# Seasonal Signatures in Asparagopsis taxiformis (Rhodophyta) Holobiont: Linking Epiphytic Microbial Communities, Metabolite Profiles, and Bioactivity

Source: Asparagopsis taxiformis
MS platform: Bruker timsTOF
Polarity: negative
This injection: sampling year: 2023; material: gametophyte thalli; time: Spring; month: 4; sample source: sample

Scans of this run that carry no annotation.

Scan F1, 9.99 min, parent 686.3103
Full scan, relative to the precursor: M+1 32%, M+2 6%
126.905: 31
284.997: 21
298.277: 19
312.292: 100
641.576: 65
642.580: 15

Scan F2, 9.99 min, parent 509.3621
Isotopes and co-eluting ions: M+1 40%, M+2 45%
167.056: 87
184.060: 100
255.233: 62
337.312: 66
363.187: 92

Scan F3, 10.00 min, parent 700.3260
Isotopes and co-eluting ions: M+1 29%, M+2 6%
126.905: 25
264.996: 7
283.263: 13
312.292: 100
313.295: 21
476.278: 27
496.280: 8
516.287: 9
641.573: 61
642.579: 21

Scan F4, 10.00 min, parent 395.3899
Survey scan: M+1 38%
395.389: 100

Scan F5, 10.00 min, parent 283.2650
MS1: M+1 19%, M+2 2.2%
283.265: 100

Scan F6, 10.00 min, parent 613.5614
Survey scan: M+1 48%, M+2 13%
283.265: 100
284.268: 16

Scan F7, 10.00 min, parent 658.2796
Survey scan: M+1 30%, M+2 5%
126.906: 54
284.263: 71
312.291: 100
313.293: 70

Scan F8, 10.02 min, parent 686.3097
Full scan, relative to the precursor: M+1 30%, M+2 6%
126.905: 54
312.290: 100
476.282: 17
516.288: 45
641.574: 63
642.571: 21

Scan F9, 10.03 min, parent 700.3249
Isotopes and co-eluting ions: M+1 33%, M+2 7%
126.903: 10
283.267: 21
312.291: 100
313.295: 35
456.270: 10
476.278: 17
516.288: 15
517.294: 11
641.573: 39
642.575: 18

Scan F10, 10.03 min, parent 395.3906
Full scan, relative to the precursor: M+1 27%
395.390: 100

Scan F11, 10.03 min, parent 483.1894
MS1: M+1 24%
126.905: 39
483.188: 100

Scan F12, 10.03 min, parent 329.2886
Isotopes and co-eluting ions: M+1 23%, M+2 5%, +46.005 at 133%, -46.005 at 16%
269.252: 2
283.265: 100
284.268: 18
329.289: 32

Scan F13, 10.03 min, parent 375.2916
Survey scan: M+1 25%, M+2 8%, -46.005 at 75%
329.292: 100

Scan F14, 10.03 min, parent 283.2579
265.255: 100

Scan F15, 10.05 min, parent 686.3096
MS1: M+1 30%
126.906: 62
312.290: 100
313.297: 32
391.023: 14
456.264: 19
476.274: 32
496.285: 25
641.571: 37
642.574: 15

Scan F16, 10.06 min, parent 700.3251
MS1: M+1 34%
126.904: 7
264.993: 7
312.292: 100
313.294: 15
476.277: 29
496.284: 16
516.285: 16
517.294: 7
641.575: 31
642.579: 8

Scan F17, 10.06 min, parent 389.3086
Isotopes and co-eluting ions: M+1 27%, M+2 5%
178.064: 89
329.285: 100

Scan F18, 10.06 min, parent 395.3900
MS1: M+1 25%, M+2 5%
395.389: 100

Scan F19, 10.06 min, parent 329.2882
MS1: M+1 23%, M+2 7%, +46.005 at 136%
220.149: 3
269.249: 2
281.252: 2
283.265: 100
284.268: 17
311.277: 7
312.278: 2
313.257: 5
329.289: 58

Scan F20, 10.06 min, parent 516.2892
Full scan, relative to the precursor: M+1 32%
126.905: 100
159.045: 17

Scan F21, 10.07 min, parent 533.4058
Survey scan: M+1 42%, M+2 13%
126.906: 17
219.089: 4
255.235: 3
473.386: 100
474.391: 41
475.387: 8

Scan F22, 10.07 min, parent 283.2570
107.874: 86
265.255: 100

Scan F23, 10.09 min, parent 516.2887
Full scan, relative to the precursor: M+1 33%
126.906: 100

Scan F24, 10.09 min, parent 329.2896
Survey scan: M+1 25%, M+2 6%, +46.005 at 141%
236.098: 5
283.265: 100
284.271: 25
311.276: 13
312.282: 4
313.258: 14
329.290: 95

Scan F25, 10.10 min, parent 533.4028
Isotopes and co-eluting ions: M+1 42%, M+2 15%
126.905: 14
219.086: 3
329.288: 3
473.385: 100
474.387: 49
475.392: 7

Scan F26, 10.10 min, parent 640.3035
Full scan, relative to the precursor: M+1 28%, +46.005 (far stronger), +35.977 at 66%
126.907: 11
161.101: 9
283.264: 8
309.281: 100
309.309: 4
310.281: 17
311.290: 4
312.292: 5
456.267: 4
478.049: 4

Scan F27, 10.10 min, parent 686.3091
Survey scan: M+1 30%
126.905: 55
312.292: 100
313.296: 22
315.195: 20
456.269: 24
476.285: 28
496.282: 24
641.574: 88
642.577: 36

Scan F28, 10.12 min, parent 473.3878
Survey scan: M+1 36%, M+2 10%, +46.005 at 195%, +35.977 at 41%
126.906: 28
387.279: 12
457.356: 29
473.385: 100

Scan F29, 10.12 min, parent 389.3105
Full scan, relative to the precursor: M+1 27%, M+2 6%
330.274: 91
345.075: 100

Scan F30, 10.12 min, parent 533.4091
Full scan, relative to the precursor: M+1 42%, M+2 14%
126.905: 9
159.048: 5
219.090: 2
387.272: 3
469.234: 3
473.387: 100
474.366: 4
474.389: 35
475.387: 10
